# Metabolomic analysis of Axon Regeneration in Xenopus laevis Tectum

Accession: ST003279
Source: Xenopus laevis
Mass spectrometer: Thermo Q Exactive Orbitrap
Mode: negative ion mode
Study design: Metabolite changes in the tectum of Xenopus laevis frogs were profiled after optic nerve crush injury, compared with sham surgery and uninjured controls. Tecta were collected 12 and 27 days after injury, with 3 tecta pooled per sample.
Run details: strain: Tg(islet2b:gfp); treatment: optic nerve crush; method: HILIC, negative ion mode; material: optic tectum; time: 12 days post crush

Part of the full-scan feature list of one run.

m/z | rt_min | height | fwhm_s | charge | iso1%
219.0907 | 3.75 | 3.5e4 | 8 | - | -
293.0896 | 3.75 | 3.5e4 | 8 | - | -
118.0036 | 3.75 | 3.5e4 | 7 | - | -
287.0783 | 3.75 | 3.4e4 | 9 | - | -
321.1031 | 3.75 | 3.4e4 | 8 | - | -
222.8297 | 3.75 | 3.2e4 | 9 | - | -
264.1358 | 3.75 | 3.0e4 | 8 | - | -
179.9022 | 3.75 | 2.9e4 | 9 | - | -
204.9437 | 3.75 | 2.9e4 | 8 | - | -
153.9914 | 3.75 | 2.9e4 | 8 | - | -
277.1309 | 3.75 | 2.8e4 | 8 | - | -
213.8026 | 3.75 | 2.8e4 | 8 | - | -
102.9557 | 3.75 | 2.7e4 | 8 | - | -
165.8358 | 3.75 | 2.6e4 | 9 | - | -
202.8022 | 3.75 | 2.6e4 | 4 | - | -
500.2788 | 3.75 | 2.5e4 | 14 | 1 | 40
110.9990 | 3.75 | 2.5e4 | 8 | - | -
159.8781 | 3.75 | 2.3e4 | 4 | - | -
128.9320 | 3.75 | 2.3e4 | 14 | - | -
267.0739 | 3.75 | 2.3e4 | 8 | - | -
89.0232 | 3.75 | 2.2e4 | 10 | - | -
231.0710 | 3.75 | 2.2e4 | 4 | - | -
162.9021 | 3.75 | 2.2e4 | 9 | - | -
211.8056 | 3.75 | 2.2e4 | 8 | - | -
126.8800 | 3.75 | 2.2e4 | 8 | - | -
368.0844 | 3.75 | 2.2e4 | 8 | - | -
249.0994 | 3.75 | 2.1e4 | 9 | - | -
142.8958 | 3.75 | 2.1e4 | 9 | - | -
188.9327 | 3.75 | 2.1e4 | 12 | - | -
135.0749 | 3.75 | 2.1e4 | 9 | - | -
287.1518 | 3.75 | 2.1e4 | 8 | - | -
129.0548 | 3.75 | 2.0e4 | 5 | - | -
88.0028 | 3.75 | 2.0e4 | 7 | - | -
121.0034 | 3.75 | 2.0e4 | 4 | - | -
138.0047 | 3.75 | 2.0e4 | 8 | - | -
177.8441 | 3.75 | 1.9e4 | 8 | - | -
300.0316 | 3.75 | 1.9e4 | 9 | - | -
263.1153 | 3.75 | 1.9e4 | 9 | - | -
128.8771 | 3.75 | 1.8e4 | 5 | - | -
252.0144 | 3.75 | 1.8e4 | 7 | - | -
188.8609 | 3.75 | 1.7e4 | 7 | - | -
208.8265 | 3.75 | 1.7e4 | 7 | - | -
114.0164 | 3.75 | 1.7e4 | 7 | - | -
145.9409 | 3.75 | 1.7e4 | 9 | - | -
203.8441 | 3.75 | 1.7e4 | 8 | - | -
178.8797 | 3.75 | 1.6e4 | 6 | - | -
254.0124 | 3.75 | 1.6e4 | 10 | - | -
275.8244 | 3.75 | 1.6e4 | 10 | - | -
161.8492 | 3.75 | 1.6e4 | 12 | - | -
131.9893 | 3.75 | 1.6e4 | 4 | - | -
226.8010 | 3.75 | 1.5e4 | 7 | - | -
204.7913 | 3.75 | 1.5e4 | 7 | - | -
180.8117 | 3.75 | 1.5e4 | 8 | - | -
118.9297 | 3.75 | 1.4e4 | 7 | - | -
115.0026 | 3.75 | 1.4e4 | 7 | - | -
138.0187 | 3.75 | 1.4e4 | 8 | - | -
159.8445 | 3.75 | 1.4e4 | 7 | - | -
267.9533 | 3.75 | 1.3e4 | 7 | - | -
206.7889 | 3.75 | 1.3e4 | 7 | - | -
144.0559 | 3.75 | 1.3e4 | 8 | - | -
245.9475 | 3.75 | 1.3e4 | 8 | - | -
119.9928 | 3.75 | 1.3e4 | 8 | - | -
302.0287 | 3.75 | 1.3e4 | 7 | - | -
325.1846 | 3.75 | 1.3e4 | 39 | - | -
75.0075 | 3.75 | 1.3e4 | 8 | - | -
498.2632 | 3.75 | 1.3e4 | 14 | - | -
215.7997 | 3.75 | 1.3e4 | 9 | - | -
236.0807 | 3.75 | 1.2e4 | 5 | - | -
227.1302 | 3.75 | 1.2e4 | 7 | - | -
131.0354 | 3.75 | 1.2e4 | 10 | - | -
308.1716 | 3.75 | 1.2e4 | 14 | - | -
311.1690 | 3.75 | 1.2e4 | 17 | - | -
192.0509 | 3.75 | 1.2e4 | 8 | - | -
196.9465 | 3.75 | 1.2e4 | 7 | - | -
143.8643 | 3.75 | 1.1e4 | 12 | - | -
171.8704 | 3.75 | 1.1e4 | 12 | - | -
262.1202 | 3.75 | 1.1e4 | 8 | - | -
181.8994 | 3.75 | 1.1e4 | 8 | - | -
518.0749 | 3.75 | 1.1e4 | 8 | - | -
216.8768 | 3.75 | 1.1e4 | 8 | - | -
218.9633 | 3.75 | 1.1e4 | 8 | - | -
174.8642 | 3.75 | 1.1e4 | 7 | - | -
144.8940 | 3.75 | 1.1e4 | 9 | - | -
419.2209 | 3.75 | 1.1e4 | 7 | - | -
243.7958 | 3.75 | 1.0e4 | 8 | - | -
161.0715 | 3.75 | 1.0e4 | 5 | - | -
222.8112 | 3.75 | 1.0e4 | 9 | - | -
226.8238 | 3.75 | 1.0e4 | 9 | - | -
163.8463 | 3.75 | 1.0e4 | 8 | - | -
159.8593 | 3.75 | 1.0e4 | 8 | - | -
181.0362 | 3.75 | 9.9e3 | 8 | - | -
260.1043 | 3.75 | 9.6e3 | 10 | - | -
313.0795 | 3.75 | 9.1e3 | 10 | - | -
486.0689 | 3.75 | 9.0e3 | 10 | - | -
87.7249 | 3.75 | 8.7e3 | 5 | - | -
144.8928 | 3.75 | 8.5e3 | 7 | - | -
264.9348 | 3.75 | 8.5e3 | 13 | - | -
87.7259 | 3.75 | 8.4e3 | 6 | - | -
87.7235 | 3.75 | 8.3e3 | 10 | - | -
387.2311 | 3.75 | 8.3e3 | 9 | - | -
373.2150 | 3.75 | 8.2e3 | 8 | - | -
98.9057 | 3.75 | 8.1e3 | 9 | - | -
104.9528 | 3.75 | 8.0e3 | 13 | - | -
215.1319 | 3.75 | 7.6e3 | 6 | - | -
194.9239 | 3.75 | 7.5e3 | 6 | - | -
91.8757 | 3.75 | 7.5e3 | 12 | - | -
187.1004 | 3.75 | 6.4e3 | 10 | - | -
124.9540 | 3.75 | 6.2e3 | 7 | - | -
130.9915 | 3.75 | 6.1e3 | 12 | - | -
297.8695 | 3.75 | 5.9e3 | 7 | - | -
131.0340 | 3.75 | 5.3e3 | 8 | - | -
789.5033 | 3.76 | 1.0e4 | 7 | - | -
339.2002 | 3.76 | 6.9e3 | 19 | - | -
316.9482 | 3.78 | 1.8e4 | 8 | - | -
129.9748 | 3.78 | 1.5e4 | 7 | - | -
293.1763 | 3.78 | 1.2e4 | 8 | - | -
172.1279 | 3.78 | 1.2e4 | 9 | - | -
107.9847 | 3.78 | 1.2e4 | 8 | - | -
210.8236 | 3.78 | 1.1e4 | 7 | - | -
405.2051 | 3.78 | 9.1e3 | 9 | - | -
438.2437 | 3.78 | 8.6e3 | 10 | - | -
248.8872 | 3.78 | 8.6e3 | 8 | - | -
302.1515 | 3.78 | 8.1e3 | 16 | - | -
225.8971 | 3.78 | 6.2e3 | 7 | - | -
789.4888 | 3.78 | 6.2e3 | 9 | - | -
268.1822 | 3.78 | 5.8e3 | 14 | - | -
160.9535 | 3.78 | 5.8e3 | 8 | - | -
225.7956 | 3.82 | 1.0e5 | 8 | - | -
125.8993 | 3.82 | 7.4e4 | 8 | 1 | 10
227.7936 | 3.82 | 3.8e4 | 4 | - | -
118.0135 | 3.82 | 2.6e4 | 9 | - | -
594.3228 | 3.82 | 2.2e4 | 9 | - | -
257.0468 | 3.82 | 2.1e4 | 8 | - | -
252.1089 | 3.82 | 2.0e4 | 8 | - | -
209.0614 | 3.82 | 1.9e4 | 9 | - | -
180.8130 | 3.82 | 1.8e4 | 10 | - | -
422.2305 | 3.82 | 1.8e4 | 10 | - | -
238.8583 | 3.82 | 1.7e4 | 8 | - | -
240.8553 | 3.82 | 1.6e4 | 10 | - | -
273.8277 | 3.82 | 1.6e4 | 8 | - | -
249.9420 | 3.82 | 1.5e4 | 13 | - | -
309.0668 | 3.82 | 1.5e4 | 9 | - | -
566.3468 | 3.82 | 1.3e4 | 17 | - | -
218.0889 | 3.82 | 1.2e4 | 10 | - | -
408.1795 | 3.82 | 1.1e4 | 9 | - | -
197.8893 | 3.82 | 1.1e4 | 9 | - | -
315.1161 | 3.82 | 1.1e4 | 7 | - | -
265.1482 | 3.82 | 1.0e4 | 15 | - | -
187.0046 | 3.82 | 9.6e3 | 12 | - | -
303.0506 | 3.82 | 9.5e3 | 10 | - | -
87.7219 | 3.82 | 9.3e3 | 9 | - | -
87.7195 | 3.82 | 8.9e3 | 14 | - | -
226.9783 | 3.82 | 7.2e3 | 5 | - | -
336.8592 | 3.82 | 7.2e3 | 8 | - | -
87.7208 | 3.82 | 7.1e3 | 12 | - | -
612.3313 | 3.82 | 5.7e3 | 18 | - | -
425.2045 | 3.82 | 5.5e3 | 9 | - | -
105.0182 | 3.83 | 5.2e4 | 7 | - | -
68.9944 | 3.87 | 5.3e4 | 5 | - | -
180.9725 | 3.90 | 4.6e4 | 6 | - | -
248.9607 | 3.90 | 3.2e4 | 4 | - | -
172.0728 | 3.90 | 7.2e3 | 3 | - | -
567.3501 | 3.90 | 6.6e3 | 15 | - | -
158.8459 | 3.94 | 9.5e4 | 7 | - | -
123.9010 | 3.94 | 9.1e4 | 5 | - | -
186.0014 | 3.94 | 9.1e4 | 5 | - | -
125.8992 | 3.94 | 4.6e4 | 5 | 1 | 8
305.9635 | 3.94 | 4.3e4 | 6 | - | -
125.8980 | 3.94 | 2.5e4 | 5 | 1 | 15
118.0135 | 3.94 | 2.4e4 | 5 | - | -
135.0748 | 3.94 | 1.5e4 | 7 | - | -
107.9846 | 3.94 | 1.4e4 | 6 | - | -
540.3311 | 3.94 | 1.1e4 | 14 | - | -
157.9668 | 3.94 | 9.5e3 | 6 | - | -
595.3259 | 3.94 | 6.9e3 | 14 | - | -
180.8990 | 3.96 | 7.3e4 | 7 | - | -
68.9944 | 3.96 | 5.5e4 | 13 | - | -
156.0559 | 3.96 | 4.0e4 | 12 | - | -
155.9697 | 3.96 | 1.6e4 | 7 | - | -
136.9088 | 3.96 | 1.4e4 | 5 | - | -
789.4935 | 3.96 | 1.1e4 | 6 | - | -
131.0352 | 3.96 | 8.3e3 | 16 | - | -
233.1124 | 3.96 | 7.8e3 | 7 | - | -
109.9817 | 3.96 | 5.5e3 | 6 | - | -
538.3155 | 3.97 | 8.9e3 | 19 | 1 | 47
530.3022 | 3.97 | 6.4e3 | 26 | - | -
112.9823 | 3.99 | 1.3e4 | 14 | - | -
210.9313 | 3.99 | 5.2e3 | 10 | - | -
92.0060 | 4.04 | 7.0e4 | 4 | - | -
352.0729 | 4.04 | 3.5e4 | 10 | - | -
84.9894 | 4.04 | 9.6e3 | 5 | - | -
209.8334 | 4.06 | 6.8e4 | 12 | - | -
195.8052 | 4.06 | 4.2e4 | 18 | - | -
199.7992 | 4.06 | 2.9e4 | 13 | - | -
199.7985 | 4.06 | 2.0e4 | 12 | - | -
131.9900 | 4.06 | 9.6e3 | 8 | - | -
164.8386 | 4.06 | 7.5e3 | 10 | - | -
129.0183 | 4.06 | 5.3e3 | 30 | - | -
528.2866 | 4.08 | 5.4e3 | 16 | - | -
172.0840 | 4.09 | 6.7e4 | 7 | - | -
